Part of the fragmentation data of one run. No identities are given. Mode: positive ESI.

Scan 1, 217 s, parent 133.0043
high, 20-100%: 62.9226 / 64.9207 / 67.0476 / 77.0307 / 79.0459 / 89.0505 / 91.0447 | mid, 5-20%: 65.0319 / 69.0627 / 70.0586 / 71.0417 / 73.0215 / 81.0614 / 83.0412 / 87.0351 / 90.9667 / 93.0604 / 94.0563 / 95.0752 / 97.0536 / 98.9736 / 102.0800 / 105.0590 / 109.0549 / 113.0469 / 119.0726 / 123.0676 / 123.1039

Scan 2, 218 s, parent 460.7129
high, 20-100%: 62.9284 / 64.9263 / 67.0536 / 77.0382 / 79.0536 / 89.0589 / 91.0535 | mid, 5-20%: 65.0385 / 69.0330 / 69.0698 / 70.0649 / 71.0494 / 73.0285 / 80.0496 / 81.0691 / 83.0467 / 87.0433 / 90.9759 / 93.0681 / 94.0643 / 95.0850 / 97.0642 / 102.0906 / 105.0686 / 107.0845 / 119.0842 / 123.0805 / 123.1159

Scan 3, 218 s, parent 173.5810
high, 20-100%: 62.9283 / 64.9263 / 67.0534 / 77.0379 / 79.0541 / 81.0692 / 89.0595 / 91.0537 | mid, 5-20%: 65.0382 / 69.0693 / 70.0644 / 71.0488 / 73.0280 / 80.0524 / 83.0484 / 84.0799 / 87.0430 / 90.9766 / 93.0694 / 94.0650 / 95.0858 / 98.9831 / 105.0685 / 107.0490 / 107.0835 / 109.1000 / 123.0795 / 133.0851

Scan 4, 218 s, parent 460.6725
high, 20-100%: 62.9231 / 64.9208 / 67.0476 / 69.0634 / 77.0311 / 89.0515 | mid, 5-20%: 65.0325 / 70.0583 / 71.0423 / 73.0217 / 79.0464 / 80.0453 / 81.0619 / 82.0580 / 84.0736 / 87.0360 / 90.9674 / 91.0457 / 93.0607 / 94.0561 / 95.0762 / 105.0606 / 107.0755 / 119.0737 / 123.0687 / 123.1058 / 133.0728 / 202.0873

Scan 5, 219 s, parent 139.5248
high, 20-100%: 62.9283 / 64.9265 / 67.0536 / 77.0379 / 79.0540 / 81.0685 / 89.0586 / 91.0540 | mid, 5-20%: 65.0374 / 69.0689 / 70.0656 / 71.0483 / 73.0274 / 80.0510 / 83.0848 / 84.0800 / 87.0442 / 90.9758 / 93.0694 / 95.0855 / 99.0433 / 102.0903 / 105.0686 / 107.0846 / 109.1000 / 119.0835 / 123.0807 / 123.1155

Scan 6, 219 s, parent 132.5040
high, 20-100%: 62.9229 / 64.9209 / 67.0473 / 77.0312 / 81.0615 / 91.0453 | mid, 5-20%: 65.0320 / 69.0262 / 69.0629 / 70.0586 / 71.0420 / 73.0218 / 79.0467 / 80.0465 / 83.0412 / 84.0730 / 87.0355 / 89.0504 / 90.9679 / 93.0609 / 94.0561 / 95.0754 / 97.0553 / 101.0497 / 105.0587 / 107.0736 / 123.0686 / 123.1042

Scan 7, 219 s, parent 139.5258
high, 20-100%: 62.9284 / 64.9265 / 67.0533 / 77.0377 / 81.0694 / 89.0590 / 91.0534 | mid, 5-20%: 65.0383 / 69.0693 / 70.0645 / 71.0485 / 73.0272 / 79.0533 / 80.0530 / 83.0847 / 84.0797 / 87.0438 / 90.9759 / 93.0694 / 95.0840 / 101.0581 / 102.0906 / 105.0686 / 107.0847 / 119.0855 / 120.0802 / 123.0794 / 133.0852

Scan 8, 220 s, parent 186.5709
high, 20-100%: 62.9285 / 64.9268 / 67.0538 / 77.0381 / 89.0590 / 91.0537 | mid, 5-20%: 65.0381 / 69.0692 / 70.0647 / 71.0487 / 73.0277 / 79.0532 / 81.0691 / 84.0805 / 87.0429 / 90.9752 / 93.0693 / 95.0845 / 97.0648 / 101.0586 / 102.0916 / 105.0692 / 107.0844 / 115.0533 / 119.0848 / 123.0789 / 123.1147 / 133.0848

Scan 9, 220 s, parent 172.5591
high, 20-100%: 62.9227 / 64.9205 / 77.0307 / 79.0462 / 89.0512 / 91.0454 | mid, 5-20%: 65.0320 / 67.0475 / 69.0629 / 70.0588 / 71.0424 / 73.0212 / 81.0621 / 84.0716 / 87.0360 / 93.0600 / 94.0558 / 95.0764 / 97.0562 / 101.0494 / 102.0811 / 105.0590 / 107.0745 / 119.0726 / 123.0688 / 123.1032 / 133.0724 / 133.0855

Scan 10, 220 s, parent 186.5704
high, 20-100%: 62.9284 / 64.9264 / 67.0533 / 77.0377 / 79.0537 / 81.0690 / 87.0439 / 89.0589 / 91.0534 / 93.0694 | mid, 5-20%: 65.0377 / 69.0694 / 70.0645 / 71.0480 / 73.0280 / 83.0499 / 84.0799 / 90.9762 / 94.0636 / 95.0847 / 97.0677 / 102.0898 / 105.0689 / 109.0635 / 109.1001 / 121.1000 / 123.0807 / 133.0844

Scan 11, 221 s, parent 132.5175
high, 20-100%: 62.9285 / 64.9266 / 67.0542 / 77.0380 / 79.0537 / 89.0588 / 91.0540 | mid, 5-20%: 65.0380 / 69.0695 / 70.0643 / 71.0479 / 73.0279 / 80.0516 / 81.0695 / 84.0800 / 87.0428 / 90.9752 / 93.0690 / 94.0667 / 95.0846 / 102.0897 / 105.0691 / 107.0479 / 107.0846 / 109.0655 / 111.0448 / 119.0844 / 123.0798

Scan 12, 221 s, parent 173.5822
high, 20-100%: 62.9285 / 64.9264 / 67.0530 / 77.0381 / 79.0532 / 81.0687 / 89.0590 / 91.0536 | mid, 5-20%: 65.0378 / 69.0696 / 70.0644 / 71.0482 / 73.0281 / 80.0520 / 80.9739 / 84.0805 / 87.0434 / 90.9762 / 93.0694 / 95.0845 / 97.0643 / 102.0893 / 105.0687 / 109.0653 / 115.0529 / 123.0797 / 123.1147 / 133.0836

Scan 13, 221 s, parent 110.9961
high, 20-100%: 62.9285 / 64.9263 / 67.0540 / 71.0481 / 77.0382 / 89.0589 / 91.0534 | mid, 5-20%: 65.0378 / 69.0689 / 70.0653 / 73.0271 / 79.0533 / 80.0503 / 80.9468 / 80.9730 / 81.0692 / 84.0797 / 85.0266 / 87.0431 / 90.9746 / 93.0554 / 93.0700 / 95.0853 / 101.0585 / 102.0901 / 105.0697 / 107.0491 / 107.0836

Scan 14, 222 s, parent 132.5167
high, 20-100%: 62.9283 / 64.9265 / 77.0373 / 89.0591 / 91.0535 | mid, 5-20%: 65.0375 / 67.0535 / 68.0487 / 69.0690 / 70.0646 / 71.0488 / 73.0283 / 79.0537 / 80.0506 / 81.0692 / 83.0851 / 84.0814 / 87.0431 / 88.0754 / 90.9764 / 93.0690 / 95.0844 / 98.9831 / 102.0898 / 105.0694 / 107.0848 / 119.0844 / 123.0804

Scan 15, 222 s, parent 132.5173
high, 20-100%: 62.9283 / 64.9267 / 65.0377 / 67.0539 / 70.0650 / 73.0278 / 77.0382 / 79.0537 / 81.0692 / 87.0437 / 89.0591 / 91.0535 | mid, 5-20%: 69.0695 / 71.0483 / 80.0502 / 83.0489 / 84.0798 / 88.0748 / 90.9751 / 93.0687 / 95.0846 / 98.9824 / 102.0906 / 105.0688 / 107.0844 / 115.0536 / 123.0815 / 123.1164

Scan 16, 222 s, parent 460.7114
high, 20-100%: 62.9285 / 64.9265 / 67.0534 / 77.0379 / 79.0537 / 81.0700 / 89.0585 / 91.0536 | mid, 5-20%: 65.0379 / 69.0696 / 70.0643 / 71.0488 / 71.0847 / 73.0284 / 84.0798 / 87.0435 / 90.9763 / 93.0687 / 94.0649 / 95.0858 / 97.0647 / 98.9833 / 102.0915 / 105.0688 / 109.0993 / 123.0784 / 123.1148 / 133.0850

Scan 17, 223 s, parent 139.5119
high, 20-100%: 62.9225 / 64.9206 / 70.0577 / 77.0306 / 79.0466 / 81.0617 / 87.0352 / 89.0509 / 91.0440 | mid, 5-20%: 65.0318 / 67.0472 / 69.0628 / 71.0430 / 73.0212 / 80.0425 / 83.0767 / 90.9674 / 93.0610 / 95.0759 / 98.9735 / 99.0343 / 102.0802 / 105.0587 / 107.0745 / 119.0725 / 123.0687 / 123.1037 / 133.0725

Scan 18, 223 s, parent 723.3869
high, 20-100%: 62.9285 / 64.9266 / 67.0533 / 70.0639 / 71.0487 / 77.0375 / 79.0535 / 81.0688 / 89.0589 / 91.0535 | mid, 5-20%: 65.0380 / 69.0695 / 73.0284 / 80.9730 / 84.0795 / 85.0268 / 87.0437 / 88.0750 / 93.0687 / 95.0854 / 98.9826 / 105.0690 / 107.0840 / 109.0648 / 119.0835 / 123.0805 / 123.1164 / 133.0647

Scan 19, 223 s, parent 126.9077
high, 20-100%: 62.9225 / 64.9201 / 67.0468 / 77.0307 / 89.0501 / 91.0450 | mid, 5-20%: 65.0316 / 69.0268 / 69.0634 / 70.0584 / 71.0418 / 73.0210 / 79.0461 / 80.0436 / 81.0615 / 84.0726 / 84.9517 / 87.0350 / 90.9675 / 93.0596 / 95.0759 / 98.9736 / 102.0801 / 105.0579 / 119.0731 / 121.0882 / 123.0685 / 123.1041

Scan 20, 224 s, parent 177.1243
high, 20-100%: 62.9224 / 64.9200 / 67.0469 / 70.0578 / 77.0304 / 79.0456 / 81.0614 / 89.0500 / 91.0444 | mid, 5-20%: 65.0313 / 69.0621 / 71.0406 / 73.0211 / 80.0430 / 87.0353 / 90.9672 / 93.0593 / 95.0746 / 97.0554 / 98.9737 / 101.0488 / 105.0585 / 106.0544 / 107.0742 / 119.0731 / 123.0670 / 123.1033 / 133.0710

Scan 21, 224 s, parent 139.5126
high, 20-100%: 62.9227 / 64.9206 / 67.0476 / 70.0585 / 77.0306 / 79.0468 / 87.0357 / 89.0509 / 91.0451 | mid, 5-20%: 65.0321 / 69.0634 / 71.0423 / 71.0792 / 73.0207 / 80.9658 / 81.0618 / 90.9678 / 93.0594 / 95.0760 / 98.9739 / 101.0502 / 102.0821 / 105.0606 / 109.0556 / 119.0730 / 123.0693 / 123.1042 / 133.0751

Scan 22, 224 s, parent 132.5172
high, 20-100%: 62.9284 / 64.9268 / 67.0532 / 70.0640 / 77.0380 / 81.0689 / 89.0586 / 91.0534 | mid, 5-20%: 65.0378 / 69.0335 / 69.0688 / 71.0480 / 73.0277 / 79.0539 / 80.0510 / 87.0436 / 88.0748 / 93.0682 / 95.0848 / 97.0639 / 98.9833 / 99.0430 / 102.0910 / 105.0684 / 107.0840 / 113.0591 / 119.0850 / 123.1162

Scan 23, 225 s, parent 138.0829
high, 20-100%: 62.9285 / 64.9267 / 67.0535 / 70.0648 / 77.0374 / 79.0533 / 81.0689 / 89.0589 / 91.0534 | mid, 5-20%: 65.0376 / 69.0691 / 71.0479 / 73.0280 / 73.0641 / 80.0501 / 84.0797 / 87.0429 / 88.0747 / 93.0686 / 94.0655 / 95.0848 / 98.9831 / 105.0687 / 107.0837 / 119.0858 / 123.0783 / 123.1154 / 133.0837

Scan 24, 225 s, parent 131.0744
high, 20-100%: 62.9287 / 64.9268 / 67.0538 / 70.0644 / 73.0277 / 77.0380 / 79.0538 / 89.0591 / 91.0533 | mid, 5-20%: 65.0383 / 69.0334 / 71.0489 / 71.0852 / 80.0521 / 81.0695 / 83.0842 / 85.0634 / 87.0432 / 88.0752 / 90.9760 / 93.0684 / 95.0846 / 98.9830 / 101.0592 / 105.0677 / 106.0663 / 107.0848 / 123.1150

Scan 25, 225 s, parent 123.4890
high, 20-100%: 62.9229 / 64.9208 / 70.0585 / 77.0306 / 89.0509 / 91.0449 | mid, 5-20%: 65.0319 / 67.0471 / 69.0630 / 71.0419 / 71.0785 / 73.0215 / 73.0565 / 79.0465 / 81.0619 / 83.0407 / 83.0760 / 84.0725 / 87.0358 / 88.0669 / 93.0600 / 94.0557 / 95.0758 / 98.9749 / 105.0587 / 106.0567 / 113.0475 / 119.0738

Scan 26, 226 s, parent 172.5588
high, 20-100%: 62.9226 / 64.9206 / 67.0482 / 70.0595 / 77.0308 / 79.0460 / 81.0618 / 87.0355 / 89.0512 / 91.0452 / 105.0594 | mid, 5-20%: 65.0324 / 69.0632 / 71.0425 / 73.0209 / 73.0570 / 84.0724 / 88.0672 / 90.9672 / 93.0598 / 95.0764 / 98.9745 / 107.0742 / 109.0907 / 119.0739 / 123.0676 / 133.0527 / 133.0731

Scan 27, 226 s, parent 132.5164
high, 20-100%: 62.9284 / 64.9263 / 67.0541 / 70.0640 / 77.0381 / 79.0538 / 81.0687 / 89.0587 / 91.0534 | mid, 5-20%: 65.0376 / 69.0695 / 71.0486 / 73.0276 / 73.0634 / 80.0527 / 83.0838 / 84.0799 / 87.0433 / 88.0749 / 93.0677 / 94.0656 / 95.0845 / 98.9826 / 102.0904 / 105.0692 / 107.0841 / 119.0837 / 123.1156

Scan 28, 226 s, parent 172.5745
high, 20-100%: 62.9284 / 64.9264 / 67.0531 / 71.0483 / 77.0378 / 79.0532 / 87.0433 / 89.0589 / 91.0540 | mid, 5-20%: 65.0380 / 69.0695 / 70.0645 / 73.0283 / 80.0528 / 81.0690 / 84.0808 / 88.0752 / 90.9755 / 93.0688 / 95.0854 / 105.0694 / 107.0851 / 119.0847 / 121.0992 / 123.1165 / 133.0635 / 133.0836 / 133.0982

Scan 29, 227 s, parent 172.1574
high, 20-100%: 62.9284 / 64.9267 / 67.0532 / 77.0374 / 79.0538 / 81.0694 / 89.0587 / 91.0530 | mid, 5-20%: 65.0380 / 69.0690 / 70.0651 / 71.0484 / 71.0856 / 73.0280 / 80.0510 / 84.0811 / 87.0439 / 88.0746 / 90.9752 / 93.0684 / 95.0848 / 105.0685 / 107.0838 / 115.0522 / 119.0841 / 123.0792 / 133.0651 / 133.0848

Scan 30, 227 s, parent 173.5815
high, 20-100%: 62.9284 / 64.9265 / 67.0533 / 70.0648 / 77.0382 / 79.0536 / 89.0592 / 91.0541 | mid, 5-20%: 65.0376 / 69.0330 / 69.0697 / 71.0488 / 73.0277 / 81.0696 / 83.0488 / 84.0801 / 87.0438 / 88.0752 / 90.9748 / 95.0848 / 97.0639 / 98.9827 / 102.0900 / 105.0694 / 119.0859 / 123.0792 / 123.1153 / 133.0648

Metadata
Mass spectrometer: 6540 Q-TOF LC/MS
Preparation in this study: Purified toxin standards analysed by reverse-phase LC-MS/MS on an Agilent 6540 Q-TOF.
Run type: standard
Material: azaspiracid AZA-9
Data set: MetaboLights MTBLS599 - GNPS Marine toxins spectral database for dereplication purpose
